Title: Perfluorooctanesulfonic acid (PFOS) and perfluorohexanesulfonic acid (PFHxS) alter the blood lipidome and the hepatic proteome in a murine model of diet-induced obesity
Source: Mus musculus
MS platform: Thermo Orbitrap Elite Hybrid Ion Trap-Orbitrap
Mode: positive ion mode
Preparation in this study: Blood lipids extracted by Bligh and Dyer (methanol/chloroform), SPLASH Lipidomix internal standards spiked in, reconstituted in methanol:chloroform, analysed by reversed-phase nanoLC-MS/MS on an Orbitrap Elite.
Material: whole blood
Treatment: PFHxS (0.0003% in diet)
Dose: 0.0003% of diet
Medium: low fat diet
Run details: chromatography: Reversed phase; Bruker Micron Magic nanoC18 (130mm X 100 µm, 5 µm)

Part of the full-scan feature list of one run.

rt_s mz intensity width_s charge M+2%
1466 565.323 1.2e3 22 - -
1466 828.516 8.4e2 10 - -
1466 679.411 6.8e2 12 - -
1468 556.308 3.8e3 19 2 -
1468 913.522 9.9e2 55 - -
1468 383.204 6.1e2 19 - -
1469 545.317 8.6e3 17 2 -
1469 554.332 3.3e3 17 2 -
1469 567.299 2.5e3 22 1 -
1469 564.290 2.0e3 21 2 -
1469 431.225 1.2e3 10 - -
1469 562.845 1.1e3 17 - -
1469 611.309 6.8e2 7 - -
1470 666.427 8.2e2 10 - -
1472 564.821 2.4e3 19 - -
1472 742.196 6.6e2 80 - -
1473 553.830 5.3e3 19 1 -
1473 562.344 2.1e3 17 - -
1475 360.033 6.4e2 29 - -
1475 624.236 6.3e2 49 - -
1476 675.380 8.4e2 9 - -
1476 602.322 8.0e2 23 - -
1479 593.809 9.8e2 28 2 -
1479 601.088 8.8e2 56 - -
1479 448.259 8.1e2 9 - -
1479 459.250 7.4e2 7 - -
1479 585.295 6.5e2 13 2 -
1479 382.015 6.2e2 17 - -
1481 957.548 1.2e3 50 1 -
1481 456.773 8.1e2 9 - -
1481 409.220 7.5e2 36 - -
1481 759.223 7.1e2 70 - -
1481 631.354 6.5e2 16 - -
1481 651.866 6.5e2 28 - -
1481 594.852 6.4e2 39 - -
1481 741.388 6.3e2 31 - -
1481 696.846 6.2e2 22 - -
1482 591.359 6.7e2 19 - -
1484 589.312 3.1e3 17 2 -
1484 604.799 6.5e2 55 - -
